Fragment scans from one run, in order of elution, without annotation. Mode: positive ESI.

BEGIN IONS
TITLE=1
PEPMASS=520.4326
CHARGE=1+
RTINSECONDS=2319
155.1274 17
390.2846 17
416.1624 11
421.3665 11
439.3393 13
446.5379 13
447.4975 18
457.3387 34
460.3783 16
475.3206 100
485.4572 12
501.5429 18
502.4981 67
503.4329 58
END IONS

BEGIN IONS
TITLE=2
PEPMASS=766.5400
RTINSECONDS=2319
184.0719 58
206.0523 3
313.2714 6
447.3357 7
549.4838 100
625.5100 4
END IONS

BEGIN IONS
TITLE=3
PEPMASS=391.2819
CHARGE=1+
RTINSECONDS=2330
71.1039 13
113.0901 37
148.9520 97
166.9903 20
261.0794 20
279.1368 100
373.3065 10
END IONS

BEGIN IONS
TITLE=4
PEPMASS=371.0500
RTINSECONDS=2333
129.0053 8
146.9538 9
195.0020 20
203.0388 4
241.1267 9
259.1678 32
294.9973 10
311.0917 10
325.2323 4
326.2501 3
329.0448 100
352.4309 4
353.1365 24
355.1147 19
END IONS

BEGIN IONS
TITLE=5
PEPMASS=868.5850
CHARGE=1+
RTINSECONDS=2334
339.3022 13
564.3019 7
575.6581 61
584.2809 5
623.5952 6
624.5823 28
629.7218 6
666.6546 6
683.6422 100
781.6276 12
808.5699 13
810.5482 5
850.6217 21
851.6270 5
END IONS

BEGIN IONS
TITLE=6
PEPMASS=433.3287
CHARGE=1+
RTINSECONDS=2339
85.0770 23
99.0809 12
127.0126 50
141.0443 58
148.9182 34
275.0350 100
289.0589 96
293.1450 20
307.1517 21
320.9667 21
322.8842 18
415.3191 8
END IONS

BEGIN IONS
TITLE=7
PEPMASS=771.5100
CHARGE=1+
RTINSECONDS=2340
194.9652 17
433.2533 6
459.3442 10
576.5902 3
577.5784 19
597.5723 8
598.5865 10
599.5801 100
600.5734 4
753.5627 9
END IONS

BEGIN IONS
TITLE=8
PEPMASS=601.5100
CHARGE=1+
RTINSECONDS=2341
203.2101 6
239.2159 7
263.2418 6
265.1470 16
270.2822 6
271.2288 10
289.2424 7
313.2531 57
314.2587 100
315.2546 58
319.2831 11
345.2691 28
527.5660 12
583.5500 10
END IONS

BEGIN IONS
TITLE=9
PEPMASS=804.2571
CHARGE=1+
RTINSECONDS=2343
281.0178 50
297.0294 18
355.0548 48
371.0613 53
418.3145 17
429.1256 65
445.0938 56
503.0782 100
519.1247 24
523.2105 19
619.5797 30
741.0920 65
785.6542 31
786.6523 20
END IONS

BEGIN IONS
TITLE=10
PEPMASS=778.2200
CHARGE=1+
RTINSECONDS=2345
184.0512 17
281.0535 11
371.1605 13
373.1076 10
431.0959 11
445.1520 8
447.1326 10
503.1093 13
504.1028 11
505.1245 30
521.1439 10
606.5475 13
743.1029 100
760.6309 8
END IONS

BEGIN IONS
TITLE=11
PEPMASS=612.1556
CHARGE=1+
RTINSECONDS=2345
149.0440 26
221.0829 30
223.0626 26
239.0930 14
281.0494 29
285.0081 26
287.0057 20
299.0597 39
301.0561 14
355.0674 94
356.0683 35
357.0655 100
402.9804 12
417.0337 12
END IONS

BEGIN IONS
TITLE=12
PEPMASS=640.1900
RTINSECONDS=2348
100.1116 6
223.0618 35
225.0397 5
281.0500 36
283.2604 6
297.0804 21
299.0601 49
355.0676 100
371.1004 5
455.3315 8
486.0338 4
563.4023 4
583.2271 6
584.2415 6
END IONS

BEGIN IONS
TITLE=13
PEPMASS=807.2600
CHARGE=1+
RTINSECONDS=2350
184.0727 46
281.1047 30
282.1244 33
283.2153 27
357.1613 25
373.2360 46
431.1422 26
446.1716 30
447.1580 30
504.2242 26
505.2542 41
506.1866 64
744.2516 100
751.4637 36
END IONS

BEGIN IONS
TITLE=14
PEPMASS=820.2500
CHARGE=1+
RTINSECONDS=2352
91.0541 4
105.0693 4
120.9655 15
121.0360 4
124.0363 7
124.9980 6
131.0841 5
184.0722 78
195.0015 100
222.0123 30
313.2734 5
458.3958 4
573.1799 3
676.8979 4
END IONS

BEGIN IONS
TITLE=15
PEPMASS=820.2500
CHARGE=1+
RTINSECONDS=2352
184.0398 11
194.9314 11
221.9940 17
575.6418 9
576.5955 4
621.5098 8
625.6438 12
626.6718 7
635.6841 11
647.5414 100
648.5908 53
666.6567 4
719.5239 10
802.6700 5
END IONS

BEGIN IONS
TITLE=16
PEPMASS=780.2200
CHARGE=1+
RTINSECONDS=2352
184.0425 10
283.0686 10
357.0990 11
372.1081 7
373.1223 12
374.0615 7
431.1147 11
432.1198 6
447.0933 15
449.1537 9
505.1271 18
506.1067 15
507.0850 20
745.1046 100
END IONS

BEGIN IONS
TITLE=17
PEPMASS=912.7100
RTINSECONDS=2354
286.9664 31
649.6673 59
652.6304 66
657.5454 19
727.5138 100
792.6233 94
793.6334 29
815.6718 23
825.7040 59
852.6729 25
853.6490 19
854.7424 32
877.8729 33
894.7467 93
END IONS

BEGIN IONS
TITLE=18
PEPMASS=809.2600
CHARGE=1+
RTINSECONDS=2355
184.0189 41
283.0969 20
374.1432 17
432.1752 22
505.1583 21
506.1830 35
507.1060 25
508.1869 27
623.5647 95
624.5541 100
745.2404 22
746.2253 71
752.4341 33
790.6495 21
END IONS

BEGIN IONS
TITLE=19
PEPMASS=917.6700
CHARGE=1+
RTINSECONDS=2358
469.3180 57
470.3135 100
471.3333 65
899.4404 3
END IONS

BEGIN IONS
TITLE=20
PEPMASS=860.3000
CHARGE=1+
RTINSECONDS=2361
600.6195 27
653.5865 16
674.6324 40
675.6355 100
759.2809 10
762.7618 10
772.6744 12
773.5867 37
799.7793 7
800.7079 13
801.6606 7
802.6274 29
841.7406 28
842.7384 29
END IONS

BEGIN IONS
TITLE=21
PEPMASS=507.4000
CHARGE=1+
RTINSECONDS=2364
155.0507 16
155.9991 9
195.2039 4
225.0135 4
253.0715 5
283.1516 5
303.1805 4
307.3201 5
448.3950 20
449.3066 5
461.5381 23
462.4081 100
489.4277 73
490.3388 15
END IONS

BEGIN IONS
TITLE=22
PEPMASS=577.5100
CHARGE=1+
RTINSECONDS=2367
123.0790 18
164.1971 16
175.0563 26
239.1904 66
240.1862 69
241.1403 17
263.1865 67
264.2003 84
265.1552 52
319.3112 56
320.2457 100
321.2151 78
503.5422 42
559.4561 28
END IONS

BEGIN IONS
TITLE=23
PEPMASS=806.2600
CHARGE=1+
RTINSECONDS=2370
281.0936 45
283.1022 23
357.1470 25
371.1533 33
373.1487 36
429.1534 29
430.1654 28
431.1098 51
446.1578 21
503.1622 38
504.2064 33
505.1415 100
521.2459 19
743.1759 94
END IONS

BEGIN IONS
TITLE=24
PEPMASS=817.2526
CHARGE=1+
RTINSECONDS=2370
184.0595 9
464.4803 7
599.6405 7
600.5898 8
601.5141 100
632.6239 10
633.5699 61
634.4016 7
645.4813 15
646.5354 5
759.0840 6
760.6846 5
796.5962 5
800.6143 21
END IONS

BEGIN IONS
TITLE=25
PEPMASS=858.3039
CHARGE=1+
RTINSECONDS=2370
100.1118 19
110.0205 6
120.9652 10
184.0716 28
193.8053 5
207.9964 100
283.0177 31
284.0212 6
323.9038 5
576.4890 6
651.5317 25
673.5136 33
770.4775 8
771.4833 36
END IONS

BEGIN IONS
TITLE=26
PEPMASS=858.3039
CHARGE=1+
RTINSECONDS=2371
208.0074 6
283.0485 14
597.6136 9
598.7106 8
651.6990 10
671.6830 5
672.8451 12
673.5970 100
760.5640 3
770.5286 21
771.6185 42
822.5859 4
839.5914 4
840.6875 10
END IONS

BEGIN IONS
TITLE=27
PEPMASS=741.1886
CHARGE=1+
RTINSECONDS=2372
184.1586 34
457.2863 19
459.3239 25
545.4371 16
599.2998 36
600.5836 30
617.7612 28
643.6254 62
681.6449 76
682.7563 23
697.5631 20
722.6597 50
723.7212 100
724.6515 32
END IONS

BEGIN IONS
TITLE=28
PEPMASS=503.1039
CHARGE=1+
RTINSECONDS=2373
147.0648 9
149.0439 100
167.0542 23
221.0829 16
239.0922 7
281.0493 56
283.0284 3
299.0598 76
324.9839 3
326.9641 13
341.0171 10
344.9741 47
359.0261 12
415.0343 9
END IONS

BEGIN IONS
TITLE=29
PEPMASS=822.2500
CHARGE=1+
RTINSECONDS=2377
184.0478 54
221.9410 39
433.3527 19
483.3677 12
575.5867 21
622.5701 25
627.6920 24
637.6260 52
647.7184 17
649.6137 69
720.6578 25
763.6399 25
803.6465 41
804.6554 100
END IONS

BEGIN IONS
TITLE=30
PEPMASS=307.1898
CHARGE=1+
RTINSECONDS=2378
85.1088 18
141.1104 24
148.9491 100
166.9780 27
289.0326 41
END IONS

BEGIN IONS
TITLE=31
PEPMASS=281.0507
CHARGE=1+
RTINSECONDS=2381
179.0918 1
221.1390 1
265.0184 17
266.9976 4
281.0498 100
END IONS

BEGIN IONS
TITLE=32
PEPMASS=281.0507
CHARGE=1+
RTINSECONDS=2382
137.1639 4
151.1356 3
193.1642 4
206.1505 4
207.1537 5
211.1530 5
220.1192 3
221.1840 8
223.1651 7
225.2058 6
245.2955 15
253.1511 8
263.2380 100
264.1334 11
END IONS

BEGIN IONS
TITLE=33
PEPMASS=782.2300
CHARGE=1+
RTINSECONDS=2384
184.0520 100
283.0448 9
506.3260 12
507.2279 14
508.1237 11
509.2490 9
599.6082 10
641.6844 91
697.6836 11
722.5936 25
723.5729 56
747.1921 73
763.7360 16
764.5803 25
END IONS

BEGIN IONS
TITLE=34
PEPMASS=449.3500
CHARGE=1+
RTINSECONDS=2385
85.1123 21
141.0698 74
142.0878 56
143.1681 16
150.0695 3
289.1466 41
290.1660 95
291.1527 100
307.2437 3
308.1758 15
309.2239 19
393.1866 8
431.4378 4
END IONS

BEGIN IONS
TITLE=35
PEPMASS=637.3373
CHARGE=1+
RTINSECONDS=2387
215.1015 3
229.0782 6
285.0949 5
297.0776 15
311.1826 4
337.2654 3
353.1881 21
367.2101 11
375.1149 36
385.2119 4
417.1789 4
431.1620 100
432.0732 4
581.2858 19
END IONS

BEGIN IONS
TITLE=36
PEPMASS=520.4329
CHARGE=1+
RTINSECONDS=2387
282.0514 13
390.1841 7
415.1533 9
433.3094 8
447.3559 14
457.3216 22
460.3680 8
461.4919 8
463.4181 7
475.3220 78
501.5984 13
502.4605 100
503.4496 93
504.2535 38
END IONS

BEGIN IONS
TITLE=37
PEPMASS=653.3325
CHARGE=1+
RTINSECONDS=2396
353.1968 7
369.1715 6
383.1927 5
391.0964 23
401.2852 4
447.1723 100
447.9050 4
597.3071 24
END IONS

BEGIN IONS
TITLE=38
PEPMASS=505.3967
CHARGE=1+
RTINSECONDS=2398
281.0631 26
283.0906 10
341.2132 7
343.0799 14
375.3418 7
415.1107 7
417.2122 18
445.3873 8
447.4354 12
459.4626 31
460.4849 100
462.0835 8
487.3912 32
488.3378 14
END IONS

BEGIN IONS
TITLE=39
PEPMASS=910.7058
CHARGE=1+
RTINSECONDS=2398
283.0529 18
431.2111 10
605.9363 9
628.7356 10
650.7027 100
664.4335 11
725.6851 19
791.6425 34
823.5754 20
824.6050 14
825.7360 8
850.7230 12
852.7739 11
892.7397 41
END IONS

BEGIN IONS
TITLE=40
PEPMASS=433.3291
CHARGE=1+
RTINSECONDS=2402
99.0967 13
127.0722 49
141.0815 60
148.9845 25
211.0130 3
275.1176 98
289.1217 100
293.1617 25
307.1879 21
318.9485 3
320.9384 31
322.9244 20
377.2189 3
415.3695 12
END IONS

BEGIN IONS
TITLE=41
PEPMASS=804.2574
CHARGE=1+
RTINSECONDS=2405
184.0671 14
281.0203 40
340.9755 15
355.0337 42
371.0915 54
429.1001 55
445.1171 39
503.0970 100
519.1193 19
619.5221 22
741.1409 57
745.5724 15
761.5161 10
786.6178 13
END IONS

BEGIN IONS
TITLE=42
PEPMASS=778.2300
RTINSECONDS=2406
183.9924 52
355.0420 12
357.1533 13
361.2913 34
371.1714 18
418.3069 75
429.2299 10
431.2350 11
447.1757 12
504.2992 15
505.2061 27
637.6287 17
743.0840 100
760.6342 54
END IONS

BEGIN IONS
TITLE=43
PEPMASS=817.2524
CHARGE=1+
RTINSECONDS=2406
124.9986 4
184.0721 100
185.0754 10
195.0010 7
198.9728 44
349.2267 3
END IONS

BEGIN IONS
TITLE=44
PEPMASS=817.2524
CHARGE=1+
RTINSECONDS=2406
184.0703 27
199.0003 21
219.0896 12
526.4659 9
599.6750 26
600.6624 23
631.6547 61
632.6663 100
645.6589 17
688.4545 27
772.6154 10
798.8549 17
799.7494 24
800.6080 9
END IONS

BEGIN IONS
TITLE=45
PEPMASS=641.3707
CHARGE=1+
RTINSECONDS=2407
195.0398 100
341.3175 3
434.1957 4
456.4246 6
506.5571 4
543.4452 4
560.6058 3
577.6905 4
578.6214 10
581.2513 3
583.5477 3
622.7739 5
623.6729 20
624.6777 5
END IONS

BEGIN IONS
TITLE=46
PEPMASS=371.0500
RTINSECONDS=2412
129.0178 11
147.0460 9
194.9933 24
241.1238 9
259.1390 33
294.9908 11
310.9804 8
325.1881 4
326.2644 3
328.9888 100
329.8646 3
353.1311 24
355.0735 31
END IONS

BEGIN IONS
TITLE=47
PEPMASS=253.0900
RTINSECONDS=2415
59.0839 34
123.0607 5
153.1482 5
169.0490 8
179.0583 8
193.0485 11
194.9950 76
197.1055 10
207.2215 16
210.9572 77
211.8336 3
217.1687 17
235.1176 100
236.0525 5
END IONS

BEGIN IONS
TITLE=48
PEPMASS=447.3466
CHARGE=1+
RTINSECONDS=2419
85.1120 14
99.1083 13
141.0571 57
148.9069 5
289.0693 100
307.1201 22
END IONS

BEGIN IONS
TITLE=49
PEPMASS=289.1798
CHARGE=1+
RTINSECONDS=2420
124.9206 6
151.1432 8
171.1007 5
177.2086 13
226.1498 9
229.0716 26
231.2773 16
244.0858 10
245.2213 5
253.1723 9
257.2555 5
271.1759 100
272.1993 12
281.2729 5
END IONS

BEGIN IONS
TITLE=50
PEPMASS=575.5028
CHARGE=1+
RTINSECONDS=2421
121.1106 10
134.9720 9
147.0416 9
161.1341 10
163.1428 9
177.1369 8
239.1533 46
245.1683 19
263.2000 65
313.2176 25
319.2167 100
501.5180 29
519.5577 11
557.5388 25
END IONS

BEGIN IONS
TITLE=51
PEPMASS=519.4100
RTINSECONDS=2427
249.2208 9
281.0088 21
389.3770 12
415.1160 13
429.1628 13
443.2974 13
445.3099 12
459.3045 17
461.2873 30
462.4580 14
474.3923 62
501.5090 100
502.4419 53
503.1636 30
END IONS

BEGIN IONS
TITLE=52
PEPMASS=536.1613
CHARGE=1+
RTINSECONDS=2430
147.0648 5
149.0440 59
167.0543 12
221.0829 12
223.0620 8
225.0414 4
239.0937 5
281.0496 80
299.0602 100
326.9637 6
341.0161 9
344.9742 26
359.0266 14
415.0344 39
END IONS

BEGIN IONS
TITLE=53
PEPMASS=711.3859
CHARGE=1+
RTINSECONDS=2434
353.1988 4
369.1281 9
570.4186 4
587.5959 4
613.6205 5
648.4818 14
653.3319 100
665.8412 12
666.4805 84
693.5398 11
END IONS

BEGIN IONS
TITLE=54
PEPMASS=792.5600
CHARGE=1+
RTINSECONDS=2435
437.2665 13
463.2624 6
575.5354 100
605.6500 12
606.5717 15
607.5822 78
621.6658 4
651.6104 17
729.2814 5
774.5249 9
775.6620 4
END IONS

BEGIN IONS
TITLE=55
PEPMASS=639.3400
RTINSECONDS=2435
281.1293 2
311.1389 3
312.1426 3
337.1920 2
338.1943 2
367.2014 3
368.2050 6
369.2068 2
375.1096 3
376.1136 4
431.1721 12
432.1757 21
433.1783 9
639.3450 100
END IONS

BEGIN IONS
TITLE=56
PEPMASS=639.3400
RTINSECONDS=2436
311.2634 5
312.1619 4
367.2136 9
368.2231 12
369.2438 4
375.1287 34
376.1302 37
377.0969 9
386.2509 5
418.1952 5
431.2050 67
432.1870 100
433.1891 34
582.3589 4
END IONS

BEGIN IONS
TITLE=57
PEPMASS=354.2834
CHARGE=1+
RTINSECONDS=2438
103.0548 100
175.0544 81
309.2267 4
336.3502 11
337.2275 36
END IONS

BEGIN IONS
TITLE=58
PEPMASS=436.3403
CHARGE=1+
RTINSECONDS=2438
95.0853 4
98.9836 35
100.1116 100
123.0804 4
128.0983 3
149.0225 29
166.9993 8
188.8622 3
204.1076 3
210.9536 4
251.0462 7
279.1196 4
376.2228 4
434.8010 4
END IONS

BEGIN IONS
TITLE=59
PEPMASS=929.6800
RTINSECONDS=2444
286.9111 100
385.3118 10
483.3396 14
573.6268 12
629.1033 11
761.2557 11
767.4620 10
793.5140 10
797.5312 10
844.5443 28
869.6145 16
870.5854 13
884.9602 16
911.6400 18
END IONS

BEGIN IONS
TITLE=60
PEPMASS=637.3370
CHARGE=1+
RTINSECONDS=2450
281.1153 3
311.1515 4
337.1834 4
353.2513 7
367.1967 12
375.0939 42
385.1974 4
417.1610 4
431.1621 100
432.1632 4
581.2686 6
END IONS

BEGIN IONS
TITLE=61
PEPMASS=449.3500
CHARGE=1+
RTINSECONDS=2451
85.1073 18
86.0725 8
100.0786 8
141.0624 57
142.0306 52
143.0789 12
148.9277 7
149.9490 6
289.1447 37
290.1387 94
291.1113 100
308.1451 15
309.1456 20
431.3828 11
END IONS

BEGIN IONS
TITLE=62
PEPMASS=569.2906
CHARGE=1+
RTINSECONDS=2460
345.0420 13
401.1049 60
457.1671 100
END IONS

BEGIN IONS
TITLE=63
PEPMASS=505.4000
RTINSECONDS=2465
281.1366 11
282.1010 8
389.3793 6
391.3758 6
400.3455 6
442.3801 10
445.2799 6
447.2183 11
459.4612 19
460.4852 100
469.4579 7
487.4778 44
489.1256 7
496.7981 15
END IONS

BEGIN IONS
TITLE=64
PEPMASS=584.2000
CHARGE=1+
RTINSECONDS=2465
237.0778 100
238.0783 30
239.0743 55
311.0965 6
313.0938 7
END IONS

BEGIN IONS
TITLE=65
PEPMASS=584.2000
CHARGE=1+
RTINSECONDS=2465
237.0446 18
238.0446 6
239.0385 11
373.0826 4
535.1437 100
END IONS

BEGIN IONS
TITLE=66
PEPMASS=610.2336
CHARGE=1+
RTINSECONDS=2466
149.0440 42
167.0540 11
184.0720 15
221.0828 56
237.0772 10
239.0937 20
266.9967 12
281.0499 28
285.0080 100
299.0602 39
344.9742 17
355.0676 83
400.9827 24
418.9925 12
END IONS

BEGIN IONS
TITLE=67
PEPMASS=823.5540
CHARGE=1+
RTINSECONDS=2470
104.1064 14
120.9649 6
184.0720 77
185.0759 9
206.0525 5
222.0122 24
246.9079 3
305.9785 100
640.5048 4
646.4504 8
END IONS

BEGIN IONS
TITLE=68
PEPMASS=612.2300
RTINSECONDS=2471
269.2420 10
355.0631 57
356.0770 49
357.0650 100
373.2524 11
535.2236 35
549.5192 11
555.5960 10
556.3860 11
567.5987 10
579.0679 19
593.6611 12
594.5637 14
595.3666 13
END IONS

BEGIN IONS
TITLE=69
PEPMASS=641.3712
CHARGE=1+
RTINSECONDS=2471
124.9377 36
139.0777 27
146.9818 100
213.9124 25
233.8166 25
259.2672 28
264.8114 31
389.1817 24
427.9785 30
452.1262 51
453.1320 42
460.3934 26
462.7047 27
495.4342 45
END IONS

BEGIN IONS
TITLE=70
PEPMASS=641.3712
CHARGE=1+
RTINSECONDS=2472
194.9260 100
354.3584 10
451.3022 8
456.4428 14
495.5631 11
500.4169 7
517.5168 38
567.3898 11
581.4377 15
583.3486 19
595.8257 9
622.8690 22
623.6237 24
624.5762 17
END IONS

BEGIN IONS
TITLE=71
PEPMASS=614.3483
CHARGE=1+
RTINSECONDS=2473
401.1048 23
457.1671 100
513.2289 13
END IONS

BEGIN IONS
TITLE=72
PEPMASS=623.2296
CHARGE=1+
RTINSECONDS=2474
91.0536 81
93.0695 61
95.0849 90
105.0694 40
109.1005 75
131.0855 42
133.1004 54
151.9305 36
195.0352 38
225.0429 40
433.1545 67
434.1559 100
457.1626 42
511.2661 47
END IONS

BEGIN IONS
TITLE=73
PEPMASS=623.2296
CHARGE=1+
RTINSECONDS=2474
313.2845 64
372.2111 36
434.2192 15
511.3499 37
549.6953 14
559.6652 14
563.3923 16
565.4565 23
567.4067 100
577.6243 51
578.5844 41
604.6645 42
605.4677 64
606.3933 20
END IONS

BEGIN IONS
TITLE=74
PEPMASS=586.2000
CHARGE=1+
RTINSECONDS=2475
237.0778 62
238.0785 43
239.0744 100
240.0754 24
241.0707 19
313.0939 8
314.0919 3
315.0922 3
END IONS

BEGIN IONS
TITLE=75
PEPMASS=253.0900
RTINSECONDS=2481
123.1352 6
137.1209 5
151.1488 8
168.9405 11
177.1274 7
179.1626 8
193.1494 19
194.9679 87
197.1362 9
207.1651 17
210.9646 100
217.1268 26
225.1911 5
235.1404 92
END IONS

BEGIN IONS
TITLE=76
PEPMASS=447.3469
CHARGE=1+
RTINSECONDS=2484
85.1195 13
99.0831 12
141.0247 54
148.9354 8
289.0478 100
307.1265 20
END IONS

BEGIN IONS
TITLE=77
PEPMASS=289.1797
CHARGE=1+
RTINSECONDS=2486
106.0991 18
123.0995 6
177.1938 6
179.2309 8
189.0096 9
217.1385 5
229.0147 15
229.9286 5
236.1472 8
244.1381 15
247.2068 8
253.3107 11
271.2326 100
272.2061 23
END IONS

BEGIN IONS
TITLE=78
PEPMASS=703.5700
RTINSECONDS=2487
184.0363 100
185.0038 28
186.0125 11
685.6382 20
END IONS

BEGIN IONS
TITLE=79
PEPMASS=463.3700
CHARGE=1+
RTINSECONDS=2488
99.0612 35
141.0788 54
142.0858 36
155.1769 31
156.0879 45
290.1483 48
291.1092 49
304.1687 57
305.1146 63
308.1983 42
309.2141 37
351.1892 78
445.4689 74
446.1664 100
END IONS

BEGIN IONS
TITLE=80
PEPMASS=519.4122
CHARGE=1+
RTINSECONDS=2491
389.4793 16
392.3374 24
393.2523 20
415.1022 42
433.8771 14
456.1763 13
457.3643 13
474.3518 91
483.3118 12
500.9121 100
502.5121 69
503.2017 37
504.2571 28
514.1358 18
END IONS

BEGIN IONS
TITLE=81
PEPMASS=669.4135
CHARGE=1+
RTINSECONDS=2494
369.2177 7
432.0462 12
484.4499 8
564.2845 8
571.4396 19
588.6637 6
609.3356 7
610.5594 6
611.5240 14
613.3133 100
624.4713 32
650.6027 6
651.6675 16
652.4041 9
END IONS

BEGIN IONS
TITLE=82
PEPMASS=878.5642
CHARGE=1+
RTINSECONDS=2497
184.0034 100
550.3513 8
568.3947 5
634.6425 4
693.5448 15
700.6200 3
791.5353 27
793.5890 9
860.6637 4
END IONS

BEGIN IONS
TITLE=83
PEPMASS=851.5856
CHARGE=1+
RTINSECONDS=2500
324.2611 33
385.3053 15
465.2717 3
496.3033 5
566.2852 26
607.5372 95
666.5518 4
792.6547 3
793.6636 3
806.5219 28
833.7323 4
851.5948 100
END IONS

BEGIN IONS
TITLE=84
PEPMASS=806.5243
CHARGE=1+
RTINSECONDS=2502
184.0066 56
194.9601 43
533.6052 16
589.5411 14
607.5494 100
621.5522 38
625.6724 13
665.5929 14
705.5873 21
719.5920 19
724.7025 14
747.5725 11
788.5511 65
789.4608 12
END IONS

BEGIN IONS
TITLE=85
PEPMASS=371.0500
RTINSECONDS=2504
129.0494 12
146.9610 12
195.0420 24
241.0743 13
259.1454 43
268.9063 4
294.9617 11
310.9741 11
325.1183 4
328.9751 100
352.2697 3
353.0897 28
354.2246 6
355.0441 37
END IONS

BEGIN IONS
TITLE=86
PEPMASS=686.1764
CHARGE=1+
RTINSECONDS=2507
149.0441 27
221.0834 22
223.0623 24
225.0410 26
281.0500 20
285.0073 33
299.0602 26
341.0163 25
343.0144 23
355.0677 100
357.0664 22
359.0261 47
360.0275 21
361.0236 47
END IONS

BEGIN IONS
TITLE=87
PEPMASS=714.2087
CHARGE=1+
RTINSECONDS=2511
154.9449 29
211.0187 28
265.2402 44
303.2539 22
321.3290 15
355.0786 17
371.0897 19
375.2527 38
393.2690 51
394.2270 15
449.3197 31
577.6215 100
578.6232 44
669.3975 40
END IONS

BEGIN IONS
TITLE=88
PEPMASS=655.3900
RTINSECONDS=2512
195.0577 87
325.3315 18
371.4285 18
461.3043 26
470.4690 20
525.3958 16
579.4784 17
581.4979 20
592.4973 53
595.5618 39
599.4423 48
610.6389 20
637.5605 100
638.5002 69
END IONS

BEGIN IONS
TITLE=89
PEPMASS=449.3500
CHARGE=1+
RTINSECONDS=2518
99.0411 20
100.1358 11
141.0315 65
142.0570 57
143.1692 11
148.9543 15
149.9651 10
289.1627 46
290.1595 99
291.1579 100
308.2166 23
309.1411 26
431.3162 24
432.8187 11
END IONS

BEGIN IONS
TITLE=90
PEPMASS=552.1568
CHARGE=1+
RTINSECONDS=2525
237.0831 100
503.1005 23
533.7295 4
534.9730 24
END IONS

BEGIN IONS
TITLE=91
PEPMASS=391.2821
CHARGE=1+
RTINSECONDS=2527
71.0596 11
113.0534 34
148.9406 94
166.9315 22
261.0295 25
279.0877 100
373.2634 6
END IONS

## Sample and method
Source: Mus musculus
Instrument: LTQ Orbitrap Velos
Sample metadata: time: 1 days; method: lipidomics LC-MS/MS positive mode, LTQ Orbitrap Velos; material: lung
Title: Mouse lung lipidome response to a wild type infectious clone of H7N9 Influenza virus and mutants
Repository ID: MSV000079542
